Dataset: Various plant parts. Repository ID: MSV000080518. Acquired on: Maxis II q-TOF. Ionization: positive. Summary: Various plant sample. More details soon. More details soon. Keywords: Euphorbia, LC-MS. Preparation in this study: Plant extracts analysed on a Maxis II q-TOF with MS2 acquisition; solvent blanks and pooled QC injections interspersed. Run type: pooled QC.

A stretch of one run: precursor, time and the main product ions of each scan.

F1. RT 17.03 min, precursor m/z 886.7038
280.2672 (0.037)
409.3668 (0.250)
410.3701 (0.063)
582.5038 (0.030)
598.5067 (0.020)
688.6179 (0.044)
706.6330 (0.456)
707.6364 (0.195)
708.6415 (0.035)
724.6423 (1.000)
725.6461 (0.460)
726.6511 (0.085)
832.6617 (0.022)
850.6739 (0.043)
868.6845 (0.025)
886.6957 (0.211)

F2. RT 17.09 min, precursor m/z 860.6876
662.6056 (0.177)
663.6108 (0.076)
680.6176 (1.000)
680.7089 (0.026)
681.6205 (0.476)
682.6250 (0.077)
842.6658 (0.136)
843.6779 (0.075)

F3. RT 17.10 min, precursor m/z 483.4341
88.0772 (0.785)
109.0835 (0.440)
121.0992 (0.407)
141.0911 (0.703)
163.1468 (0.455)
165.0956 (0.426)
177.1696 (0.570)
193.1226 (0.785)
227.1747 (0.474)
227.2047 (0.412)
245.2304 (0.512)
256.2118 (0.416)
283.2534 (0.450)
287.1642 (0.507)
315.2454 (0.555)
405.3409 (0.426)
409.3729 (0.952)
420.4258 (0.426)
433.2994 (0.397)
434.3092 (0.402)
447.4290 (0.617)
465.3741 (1.000)

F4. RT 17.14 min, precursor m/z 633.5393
88.0720 (0.046)
109.1033 (0.110)
113.0694 (0.066)
123.1216 (0.067)
135.0769 (0.039)
136.1232 (0.038)
137.1348 (0.078)
147.1226 (0.046)
149.1347 (0.050)
163.1470 (0.061)
167.1118 (0.063)
177.0569 (0.075)
177.1265 (0.054)
177.1699 (0.042)
191.1841 (0.184)
205.1973 (0.190)
325.2965 (0.041)
409.3876 (1.000)
410.3859 (0.197)
601.4826 (0.329)
631.3979 (0.261)
631.4584 (0.076)

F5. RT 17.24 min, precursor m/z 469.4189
95.0835 (0.116)
113.1300 (0.075)
145.0690 (0.081)
147.1182 (0.115)
149.1345 (0.191)
175.1483 (0.094)
177.1248 (0.107)
189.1643 (0.246)
191.1823 (0.146)
203.1796 (0.146)
217.2093 (0.091)
259.2112 (0.062)
409.3573 (0.069)
411.3644 (1.000)
412.3697 (0.229)
413.2892 (0.059)
433.3083 (0.643)
434.3051 (0.416)
435.2960 (0.094)
441.4028 (0.106)
451.3768 (0.143)
467.3945 (0.156)

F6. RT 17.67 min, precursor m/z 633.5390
95.0864 (0.067)
110.1070 (0.046)
121.0986 (0.085)
133.1016 (0.069)
149.1309 (0.053)
164.1495 (0.048)
177.0627 (0.090)
177.1701 (0.070)
187.1497 (0.055)
189.1695 (0.123)
191.1822 (0.125)
193.1253 (0.053)
203.1846 (0.077)
205.1962 (0.114)
213.0072 (0.053)
219.2125 (0.111)
409.3856 (0.533)
410.3797 (0.096)
411.3922 (0.081)
601.4821 (1.000)
615.5624 (0.047)
631.4752 (0.050)

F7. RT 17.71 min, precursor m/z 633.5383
109.1065 (0.058)
121.0992 (0.079)
135.1197 (0.060)
137.1385 (0.076)
149.1282 (0.049)
150.1422 (0.064)
163.1465 (0.061)
173.0923 (0.056)
175.1152 (0.051)
189.1646 (0.101)
191.1826 (0.130)
203.1817 (0.216)
205.1962 (0.100)
205.2170 (0.059)
206.1349 (0.059)
217.1994 (0.084)
221.1569 (0.048)
229.1942 (0.055)
231.2134 (0.051)
409.3864 (0.254)
425.3926 (0.051)
601.4872 (1.000)

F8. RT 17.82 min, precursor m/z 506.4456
177.0573 (0.058)
195.0674 (0.033)
365.3207 (0.051)
471.4087 (0.074)
472.4086 (0.035)
489.4164 (1.000)
490.4183 (0.349)
491.4174 (0.125)
492.4146 (0.030)

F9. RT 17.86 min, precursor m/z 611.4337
107.0501 (0.108)
145.0303 (0.092)
149.1341 (0.023)
177.0571 (1.000)
177.1302 (0.254)
178.0608 (0.118)
178.1297 (0.025)
409.3816 (0.021)
433.3004 (0.032)

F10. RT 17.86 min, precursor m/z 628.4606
107.0500 (0.058)
145.0298 (0.081)
177.0571 (1.000)
177.1299 (0.139)
178.0603 (0.125)
178.1332 (0.021)

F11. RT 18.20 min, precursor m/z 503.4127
81.0701 (0.028)
88.0761 (0.021)
105.0699 (0.023)
107.0502 (0.069)
109.0659 (0.023)
119.0874 (0.030)
133.0677 (0.206)
133.1056 (0.029)
134.0702 (0.024)
147.1195 (0.150)
148.1239 (0.034)
149.0981 (0.032)
175.1144 (1.000)
176.1176 (0.114)
321.3129 (0.033)
471.4045 (0.027)
489.4164 (0.415)
503.4131 (0.035)

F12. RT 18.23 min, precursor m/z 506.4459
133.0675 (0.066)
134.0708 (0.029)
175.1133 (0.082)
176.1165 (0.045)
237.1349 (0.031)
471.4072 (0.073)
472.4187 (0.027)
475.4000 (0.026)
489.4168 (1.000)
490.4203 (0.369)
491.4162 (0.127)
492.4182 (0.021)

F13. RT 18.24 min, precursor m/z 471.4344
97.0666 (0.075)
149.1331 (0.079)
163.1506 (0.069)
167.1147 (0.050)
189.1648 (0.073)
191.1888 (0.066)
195.0679 (0.049)
217.1955 (0.079)
287.2719 (0.066)
312.2789 (0.058)
367.1885 (0.048)
409.3792 (0.060)
413.3802 (1.000)
414.3895 (0.250)
434.2993 (0.478)
435.2995 (0.298)
435.4232 (0.055)
436.2997 (0.048)
452.4210 (0.050)
454.3879 (0.061)
469.4803 (0.078)
471.4304 (0.360)

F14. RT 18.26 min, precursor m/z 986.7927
109.0648 (0.024)
109.1031 (0.024)
149.1342 (0.029)
167.1093 (0.024)
191.1831 (0.067)
203.1824 (0.041)
205.1991 (0.048)
217.1985 (0.033)
261.2249 (0.021)
409.3847 (0.352)
410.3885 (0.083)
413.3808 (1.000)
414.3833 (0.234)
493.4633 (0.170)
494.4650 (0.057)
788.7153 (0.108)
789.7163 (0.048)
806.7243 (0.112)
807.7310 (0.069)
824.7341 (0.037)
968.7746 (0.025)

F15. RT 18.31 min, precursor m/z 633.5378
79.0538 (0.065)
111.0611 (0.065)
145.0316 (0.104)
145.0700 (0.061)
149.1340 (0.076)
154.1284 (0.067)
160.0983 (0.063)
161.1353 (0.114)
167.1440 (0.059)
169.1197 (0.086)
173.0977 (0.201)
175.1512 (0.155)
177.0569 (0.431)
177.1665 (0.113)
189.1663 (0.117)
191.1813 (0.087)
205.1928 (0.076)
217.1985 (0.106)
267.1021 (0.119)
299.2775 (0.062)
409.3888 (0.427)
601.4848 (1.000)

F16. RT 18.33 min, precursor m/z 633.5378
88.0764 (0.177)
95.0844 (0.079)
109.1038 (0.159)
133.1067 (0.089)
149.1346 (0.154)
161.1353 (0.181)
175.1099 (0.188)
177.0571 (0.796)
177.1718 (0.115)
178.0580 (0.209)
179.0629 (0.150)
203.1830 (0.293)
205.1921 (0.107)
206.2030 (0.104)
229.1996 (0.105)
231.2183 (0.090)
243.2194 (0.100)
257.2252 (0.091)
339.3088 (0.097)
409.3811 (0.721)
565.5570 (0.190)
601.4899 (1.000)

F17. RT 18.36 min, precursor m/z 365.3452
85.1016 (0.029)
95.0856 (0.315)
96.0901 (0.024)
123.0818 (0.172)
141.0928 (1.000)
142.0950 (0.098)
169.1222 (0.021)

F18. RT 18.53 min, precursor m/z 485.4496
82.9431 (0.112)
95.0852 (0.168)
109.0983 (0.152)
123.1207 (0.153)
129.1261 (0.229)
137.1354 (0.141)
147.1207 (0.136)
163.1479 (0.155)
177.1675 (0.345)
179.1775 (0.131)
191.1802 (0.341)
205.1984 (0.153)
217.2026 (0.112)
219.2144 (0.173)
231.2119 (0.114)
285.2590 (0.184)
339.3325 (0.115)
409.3832 (1.000)
410.3891 (0.122)
427.3931 (0.837)
467.3791 (0.177)
483.4060 (0.143)

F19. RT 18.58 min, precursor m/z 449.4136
82.9861 (0.311)
95.0900 (0.203)
107.0481 (0.182)
111.1214 (0.321)
113.1340 (0.142)
123.0894 (0.163)
141.0931 (1.000)
165.1323 (0.155)
167.0537 (0.155)
168.9398 (0.195)
171.0911 (0.174)
197.0498 (0.187)
202.0594 (0.192)
213.0036 (0.166)
263.2341 (0.171)
266.9464 (0.153)
309.2385 (0.155)
391.3648 (0.453)
391.3717 (0.353)
413.1959 (0.140)
431.3192 (0.158)
434.0565 (0.163)

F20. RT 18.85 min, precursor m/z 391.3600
79.0524 (0.038)
81.0695 (0.042)
85.1014 (0.032)
93.0698 (0.188)
95.0847 (0.059)
107.0487 (0.124)
107.0860 (0.035)
111.0450 (0.112)
113.0616 (0.024)
121.1020 (0.838)
122.1064 (0.107)
125.0614 (0.195)
131.0870 (0.063)
139.1143 (0.080)
149.0226 (0.053)
149.0974 (0.456)
150.1012 (0.062)
167.1087 (1.000)
168.1117 (0.118)
357.3181 (0.115)
358.3229 (0.026)
391.3600 (0.113)

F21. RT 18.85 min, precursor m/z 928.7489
261.2262 (0.023)
278.2510 (0.025)
391.3566 (0.022)
730.6696 (0.193)
731.6777 (0.104)
732.6776 (0.022)
748.6800 (1.000)
749.6827 (0.501)
750.6865 (0.117)
910.7335 (0.090)
911.7401 (0.059)

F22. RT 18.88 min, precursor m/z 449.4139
100.9765 (0.151)
102.0923 (0.198)
111.0461 (0.165)
112.0602 (0.165)
125.0600 (0.159)
149.0204 (0.154)
151.1513 (0.286)
167.1086 (1.000)
173.1434 (0.190)
183.2070 (0.148)
251.1806 (0.162)
267.0955 (0.154)
277.2881 (0.143)
283.2650 (0.195)
307.2063 (0.313)
391.3564 (0.725)
413.3449 (0.151)
416.3573 (0.143)
433.3192 (0.234)
433.3479 (0.181)
447.2002 (0.187)
447.4552 (0.250)

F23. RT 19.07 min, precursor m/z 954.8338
95.0857 (0.026)
109.1009 (0.032)
123.1176 (0.025)
137.1332 (0.039)
149.1343 (0.031)
163.1494 (0.027)
179.1813 (0.024)
191.1806 (0.186)
192.1844 (0.026)
203.1812 (0.032)
205.1963 (0.051)
217.1962 (0.029)
219.2121 (0.179)
220.2163 (0.029)
259.2437 (0.033)
409.3825 (1.000)
410.3858 (0.335)
411.3897 (0.046)
469.4021 (0.398)
470.4051 (0.138)
486.4285 (0.171)
487.4319 (0.056)

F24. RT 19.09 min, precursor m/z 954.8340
78.0545 (0.025)
95.0856 (0.032)
109.1017 (0.040)
123.1175 (0.030)
137.1340 (0.048)
149.1336 (0.034)
163.1494 (0.030)
191.1810 (0.187)
192.1825 (0.027)
203.1810 (0.030)
205.1968 (0.048)
217.1960 (0.028)
219.2122 (0.187)
220.2144 (0.030)
259.2431 (0.051)
409.3828 (1.000)
410.3859 (0.354)
411.3886 (0.045)
469.4028 (0.409)
470.4062 (0.136)
486.4288 (0.185)
487.4314 (0.059)

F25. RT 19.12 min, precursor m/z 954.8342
78.0546 (0.024)
95.0852 (0.028)
109.1016 (0.030)
123.1166 (0.020)
137.1333 (0.043)
149.1331 (0.025)
163.1497 (0.022)
191.1809 (0.172)
192.1841 (0.022)
203.1808 (0.026)
205.1963 (0.048)
217.1970 (0.027)
219.2125 (0.159)
220.2157 (0.028)
259.2439 (0.036)
409.3832 (1.000)
410.3860 (0.327)
411.3894 (0.038)
469.4034 (0.386)
470.4067 (0.133)
486.4294 (0.178)
487.4320 (0.063)

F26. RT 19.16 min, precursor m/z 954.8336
95.0846 (0.029)
109.1022 (0.021)
123.1180 (0.025)
137.1339 (0.035)
149.1329 (0.029)
179.1790 (0.022)
191.1809 (0.145)
203.1805 (0.030)
205.1971 (0.041)
217.1964 (0.026)
219.2119 (0.168)
220.2154 (0.029)
259.2425 (0.025)
409.3825 (1.000)
410.3847 (0.319)
411.3905 (0.038)
469.4028 (0.360)
470.4047 (0.141)
486.4283 (0.178)
487.4296 (0.056)
774.6905 (0.039)
775.6932 (0.021)

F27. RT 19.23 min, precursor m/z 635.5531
88.0775 (0.043)
123.1150 (0.055)
163.1474 (0.067)
173.0942 (0.066)
173.1353 (0.054)
177.1643 (0.045)
179.1855 (0.061)
191.1809 (0.082)
203.1821 (0.107)
205.1944 (0.055)
217.1983 (0.085)
218.2025 (0.044)
247.0168 (0.042)
257.2320 (0.044)
259.2409 (0.067)
285.2619 (0.041)
337.2697 (0.116)
407.3653 (0.071)
409.3820 (0.248)
601.4826 (1.000)
602.4869 (0.330)
603.4779 (0.107)

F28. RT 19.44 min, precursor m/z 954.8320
95.0853 (0.032)
109.1018 (0.051)
123.1177 (0.021)
135.1185 (0.024)
137.1327 (0.023)
149.1341 (0.055)
163.1503 (0.037)
189.1654 (0.029)
191.1820 (0.254)
192.1846 (0.030)
203.1814 (0.038)
205.1976 (0.072)
217.1980 (0.108)
219.2132 (0.182)
220.2169 (0.024)
409.3842 (1.000)
410.3861 (0.321)
411.3902 (0.031)
469.4042 (0.489)
470.4100 (0.151)
486.4302 (0.102)
487.4348 (0.032)

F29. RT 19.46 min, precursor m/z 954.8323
95.0856 (0.047)
109.1019 (0.065)
123.1180 (0.041)
135.1185 (0.038)
149.1344 (0.078)
163.1502 (0.072)
189.1660 (0.046)
191.1817 (0.376)
192.1836 (0.050)
203.1818 (0.049)
205.1972 (0.110)
217.1974 (0.160)
218.2017 (0.032)
219.2132 (0.237)
220.2161 (0.029)
409.3841 (1.000)
410.3868 (0.342)
411.3898 (0.041)
469.4048 (0.638)
470.4071 (0.219)
471.4109 (0.033)
486.4300 (0.049)

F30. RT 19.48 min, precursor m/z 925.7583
261.2232 (0.040)
278.2513 (0.024)
296.2596 (0.022)
744.6854 (0.219)
745.6848 (0.088)
746.6872 (0.035)
762.6941 (1.000)
763.6974 (0.523)
764.7010 (0.153)
765.6968 (0.026)
925.7583 (0.052)

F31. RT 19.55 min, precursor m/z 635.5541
88.0777 (0.039)
109.1010 (0.064)
123.1160 (0.048)
137.1349 (0.045)
149.1319 (0.103)
159.1305 (0.045)
163.1522 (0.078)
169.1239 (0.078)
177.1640 (0.047)
191.1815 (0.171)
201.1615 (0.061)
203.1761 (0.050)
204.1836 (0.055)
205.1960 (0.081)
217.1974 (0.090)
219.2119 (0.064)
407.3648 (0.043)
409.3815 (0.488)
410.3852 (0.069)
601.4828 (1.000)
602.4854 (0.468)
603.4802 (0.079)

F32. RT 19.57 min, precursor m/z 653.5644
88.0745 (1.000)
95.0830 (0.111)
102.0925 (0.049)
109.1048 (0.087)
137.1315 (0.063)
147.1164 (0.061)
163.1504 (0.094)
175.1182 (0.060)
178.1326 (0.053)
203.1792 (0.059)
217.1981 (0.051)
257.2216 (0.064)
277.1385 (0.065)
310.3201 (0.081)
329.7506 (0.053)
406.8708 (0.049)
407.3658 (0.153)
409.3811 (0.119)
425.3156 (0.050)
487.3442 (0.075)
603.4841 (0.096)
611.4719 (0.063)

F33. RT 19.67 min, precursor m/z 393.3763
85.1024 (0.028)
95.0190 (0.020)
95.0854 (0.250)
123.0826 (0.153)
141.0930 (1.000)
142.0955 (0.113)
149.0248 (0.027)
357.3187 (0.080)
379.2477 (0.027)
393.3705 (0.038)

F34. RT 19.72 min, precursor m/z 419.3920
83.0853 (0.022)
95.0861 (0.171)
97.1015 (0.042)
111.1175 (0.029)
123.0816 (0.158)
124.0851 (0.021)
141.0930 (1.000)
142.0960 (0.107)
419.3878 (0.080)

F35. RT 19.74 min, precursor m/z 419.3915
83.0860 (0.025)
95.0862 (0.186)
97.1015 (0.042)
111.1179 (0.038)
123.0821 (0.172)
141.0931 (1.000)
142.0964 (0.092)
419.3909 (0.082)

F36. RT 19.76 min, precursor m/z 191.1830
81.0657 (0.092)
107.0691 (0.064)
107.0853 (0.133)
119.0846 (0.075)
121.1063 (0.196)
122.1125 (0.069)
129.1032 (0.113)
135.1224 (0.387)
136.1213 (0.088)
149.1303 (0.094)
157.0446 (0.071)
191.1837 (1.000)

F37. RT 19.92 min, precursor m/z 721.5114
109.1050 (0.005)
137.1325 (0.005)
191.1833 (0.010)
259.2444 (0.006)
409.3848 (0.014)
663.4538 (0.017)
721.5078 (1.000)

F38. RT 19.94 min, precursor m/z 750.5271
88.0766 (1.000)
89.0806 (0.061)
607.3918 (0.085)
663.4540 (0.448)
664.4575 (0.196)
665.4595 (0.027)
750.5214 (0.617)
